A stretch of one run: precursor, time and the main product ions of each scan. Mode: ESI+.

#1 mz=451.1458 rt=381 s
Product m/z;height (%)
85.030;4.2
105.033;66.1
105.071;10.0
106.039;7.3
121.067;4.3
123.048;5.3
127.042;9.0
139.075;4.1
149.060;4.4
151.098;4.4
167.071;9.8
185.081;100.0
186.087;10.0
187.097;7.1
235.162;5.9
249.073;9.0
250.075;4.1
267.084;10.2

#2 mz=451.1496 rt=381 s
Product m/z;height (%)
81.029;3.6
85.032;3.2
93.071;3.5
105.034;23.6
106.036;5.8
121.064;3.3
123.043;4.8
127.042;3.9
149.057;5.3
163.045;3.2
167.072;8.5
185.082;100.0
186.088;5.7
187.100;3.6
235.172;3.1
249.078;12.4
267.086;6.4
288.055;3.4

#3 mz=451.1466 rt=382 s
Product m/z;height (%)
81.035;4.5
85.033;7.7
97.029;5.9
105.033;39.9
105.072;5.5
106.037;4.7
123.043;7.0
127.039;6.6
137.058;4.8
149.058;7.0
167.073;12.0
185.081;100.0
186.086;11.1
187.092;4.4
249.078;15.3
267.087;6.8
267.162;4.4
287.055;5.9

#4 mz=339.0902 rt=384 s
Product m/z;height (%)
71.056;6.5
81.033;7.0
97.032;6.6
121.097;5.1
137.055;7.5
145.030;38.9
149.053;5.8
177.054;100.0
178.060;13.4
197.002;6.4

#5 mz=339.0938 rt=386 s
Product m/z;height (%)
79.056;4.9
81.033;6.6
85.022;11.1
117.034;5.1
145.030;18.9
146.027;5.7
177.054;100.0
178.060;18.5
246.057;6.7

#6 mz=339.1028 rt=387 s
Product m/z;height (%)
95.085;5.1
99.043;8.7
109.019;5.7
117.039;6.4
145.027;28.7
177.056;100.0
178.061;17.5

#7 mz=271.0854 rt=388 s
Product m/z;height (%)
77.038;33.1
79.053;20.0
85.061;4.4
91.056;60.7
92.056;4.2
93.071;100.0
103.054;91.2
104.056;7.6
105.034;41.3
109.065;4.3
119.050;6.1
121.067;86.8
122.068;8.4
147.140;6.9
149.064;6.9
201.197;4.7

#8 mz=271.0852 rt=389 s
Product m/z;height (%)
77.038;33.8
79.055;14.7
81.032;5.1
91.054;39.1
92.060;4.1
93.070;68.0
94.074;5.6
95.051;5.3
103.055;81.3
104.058;16.2
105.036;23.1
106.038;3.9
121.065;100.0
122.067;6.5
123.056;3.8
131.047;6.1
149.061;9.0
201.169;4.1

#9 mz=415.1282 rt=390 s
Product m/z;height (%)
69.033;3.3
77.056;4.9
81.033;3.5
103.058;5.5
105.035;100.0
106.035;6.8
121.062;7.6
123.164;5.1
127.038;6.0
131.049;57.2
132.051;7.1
149.061;13.0
173.057;7.1
253.087;5.8
257.102;3.8
293.113;5.3

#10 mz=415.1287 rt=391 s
Product m/z;height (%)
64.948;3.0
77.036;5.5
80.053;2.8
85.030;5.3
95.047;3.0
105.034;100.0
106.034;4.8
121.063;5.4
127.037;5.0
131.051;64.0
132.064;3.6
149.060;16.8
149.131;3.4
253.093;6.0

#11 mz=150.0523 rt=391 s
Product m/z;height (%)
65.040;5.1
77.038;100.0
78.043;11.1
79.053;12.8
91.054;77.9
92.056;6.6
93.070;19.3
95.049;9.8
103.054;13.4
105.044;10.3
121.064;4.9

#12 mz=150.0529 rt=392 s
Product m/z;height (%)
77.038;100.0
78.045;20.1
79.058;6.8
80.058;4.7
81.032;5.1
91.054;73.9
92.060;10.5
93.068;18.9
95.049;14.6
103.056;27.7
105.044;12.8
109.100;4.5
120.059;4.1
121.066;7.3

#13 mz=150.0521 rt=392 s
Product m/z;height (%)
65.038;9.4
77.038;100.0
78.045;18.6
79.054;9.2
80.075;4.2
81.033;4.4
91.054;62.4
92.056;11.2
93.070;12.5
95.049;11.2
103.052;17.3
105.046;14.0
107.083;4.4
119.050;4.8

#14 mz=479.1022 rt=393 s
Product m/z;height (%)
69.031;2.3
85.031;8.7
97.027;7.0
103.036;2.9
105.033;13.8
109.028;4.3
121.066;2.6
123.044;2.7
127.044;7.6
131.051;2.9
145.052;2.3
149.059;2.7
177.055;3.6
249.073;4.6
267.086;3.4
317.066;100.0
318.068;19.4
325.125;2.6

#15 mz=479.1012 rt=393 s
Product m/z;height (%)
73.026;3.2
85.029;9.9
97.024;7.4
105.034;20.1
121.066;3.5
123.049;3.9
131.049;4.5
145.048;5.2
149.064;4.5
165.107;3.0
177.056;3.3
249.077;6.2
250.085;2.9
267.086;5.3
317.068;100.0
318.072;16.4
318.132;6.1
319.078;3.0

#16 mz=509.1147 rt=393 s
Product m/z;height (%)
85.027;9.3
85.074;3.9
105.096;3.2
117.072;6.7
119.089;3.3
121.059;3.3
127.039;4.8
135.083;10.3
145.053;5.4
177.056;76.6
178.058;9.8
195.069;3.3
207.063;3.9
219.200;3.5
321.103;3.2
339.115;4.9
347.077;100.0
348.084;24.4

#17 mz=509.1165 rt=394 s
Product m/z;height (%)
61.033;3.3
85.029;7.6
91.035;3.5
97.025;3.2
105.064;5.7
117.068;4.0
127.039;3.4
135.084;14.8
145.048;3.6
149.058;4.4
177.057;66.9
178.065;6.1
195.067;5.0
197.149;3.4
321.095;3.3
339.114;9.2
347.078;100.0
348.079;21.6

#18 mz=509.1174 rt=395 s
Product m/z;height (%)
69.031;4.8
85.028;7.1
97.027;7.2
105.072;5.8
107.088;3.9
117.066;5.6
123.081;6.0
127.041;6.2
135.079;14.7
177.055;72.4
178.060;10.7
211.164;5.1
321.128;7.0
339.111;7.5
347.076;100.0
348.079;14.5
349.087;4.7
452.461;4.6

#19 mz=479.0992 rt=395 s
Product m/z;height (%)
69.032;1.8
85.028;12.7
87.041;2.7
91.039;2.4
97.026;3.2
105.031;1.9
109.035;2.0
127.039;4.9
142.086;3.7
144.108;2.1
145.049;7.3
165.017;1.7
177.087;2.4
195.097;2.0
317.066;100.0
318.071;17.1
319.077;2.2

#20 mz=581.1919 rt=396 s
Product m/z;height (%)
71.048;4.0
93.069;4.3
105.032;8.8
121.067;5.7
127.039;5.5
131.049;100.0
132.056;8.1
149.061;38.5
150.064;5.0
173.050;9.3
173.105;3.6
177.074;3.9
253.081;27.9
254.081;4.1
293.100;14.4
311.121;4.1
321.091;4.6

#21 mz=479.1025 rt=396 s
Product m/z;height (%)
69.035;1.5
71.045;1.3
85.029;15.1
97.030;3.4
99.044;1.3
100.046;1.8
105.094;1.5
127.040;6.7
131.052;1.4
145.055;2.9
147.045;3.1
149.096;2.9
177.055;1.4
296.090;1.4
317.067;100.0
317.255;1.4
318.075;13.5
319.070;3.0

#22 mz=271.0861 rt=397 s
Product m/z;height (%)
77.038;30.9
78.047;3.4
79.054;15.2
81.033;3.8
91.055;47.3
92.058;2.6
93.070;78.0
94.073;6.5
95.050;3.9
103.054;100.0
104.058;5.4
105.034;42.9
109.065;2.7
121.066;99.4
122.066;9.7
131.049;9.0
149.061;8.6
187.139;2.5

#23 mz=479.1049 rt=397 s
Product m/z;height (%)
69.032;1.8
85.028;12.8
87.043;2.4
91.035;1.7
97.028;3.9
109.031;1.3
121.063;1.1
127.041;4.0
131.046;2.1
144.097;1.1
145.052;1.7
149.059;2.3
152.077;1.1
177.061;1.9
317.067;100.0
318.070;14.8
319.072;4.2
426.109;1.3

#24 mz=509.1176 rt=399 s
Product m/z;height (%)
69.033;1.7
85.030;6.3
97.028;2.6
105.074;2.1
109.028;1.5
117.071;1.2
127.042;3.6
135.081;10.1
145.049;3.3
177.056;17.6
178.059;3.6
303.057;2.9
321.099;2.0
332.045;1.4
339.112;2.1
347.077;100.0
348.083;18.7
349.082;3.1

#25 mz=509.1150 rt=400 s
Product m/z;height (%)
85.028;9.1
91.038;1.4
97.030;1.7
105.070;1.8
117.068;1.5
127.039;3.2
135.081;5.1
145.052;3.0
147.048;1.0
177.054;17.2
178.057;2.0
303.064;1.8
339.106;2.0
340.120;1.1
347.077;100.0
347.231;1.1
348.080;15.2
349.080;2.8

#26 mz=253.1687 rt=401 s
Product m/z;height (%)
81.069;5.7
91.056;5.7
93.069;5.6
105.066;7.4
111.079;6.2
119.087;6.5
121.100;5.4
131.050;100.0
132.053;13.6
133.100;15.7
145.100;7.9
161.092;9.8
175.110;5.5
189.164;6.4
204.154;5.6
205.157;6.3
217.159;6.6
235.170;14.5

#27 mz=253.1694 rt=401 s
Product m/z;height (%)
93.070;7.2
95.087;6.6
105.071;14.6
107.085;9.9
119.086;9.6
121.101;8.1
131.049;100.0
131.081;15.7
132.051;8.9
133.103;27.8
145.101;10.6
147.116;9.5
161.098;7.6
175.145;8.4
189.166;12.9
204.152;10.9
205.160;7.6
235.168;16.6

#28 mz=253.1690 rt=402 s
Product m/z;height (%)
97.065;14.0
105.070;30.4
107.086;16.0
119.086;31.6
131.050;100.0
131.083;22.4
133.103;50.6
143.084;14.2
145.101;25.3
147.081;16.7
147.118;19.7
161.098;26.2
175.113;14.0
189.165;16.3
204.151;39.9
205.160;24.3
217.159;19.5
235.173;36.5

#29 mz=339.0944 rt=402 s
Product m/z;height (%)
81.029;6.4
83.083;6.5
84.089;6.8
85.034;5.0
117.037;4.9
145.029;33.1
149.060;4.8
177.055;100.0
178.062;11.9
179.059;6.7
321.048;4.1
323.103;4.5

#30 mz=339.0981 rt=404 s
Product m/z;height (%)
69.032;6.2
81.035;3.3
85.031;3.8
97.030;7.2
117.033;3.4
121.080;3.2
127.039;3.1
145.030;22.3
146.027;3.1
149.061;3.1
177.056;100.0
178.057;11.5
321.112;3.4
339.096;4.9

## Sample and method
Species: Eremophila dempsteri
Instrument: micrOTOF-Q II
Study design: Leaf extracts of 291 species and subspecies of the plant tribe Myoporeae, mainly Eremophila, were profiled by untargeted LC-MS/MS to build a molecular network of chemical diversity. Samples are grouped by phylogenetic clade, leaf traits, pollination, distribution and traditional use. Pooled QC samples are included.
Setting: eremean
Material: leaf extract
Phylogenetic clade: h
Dataset: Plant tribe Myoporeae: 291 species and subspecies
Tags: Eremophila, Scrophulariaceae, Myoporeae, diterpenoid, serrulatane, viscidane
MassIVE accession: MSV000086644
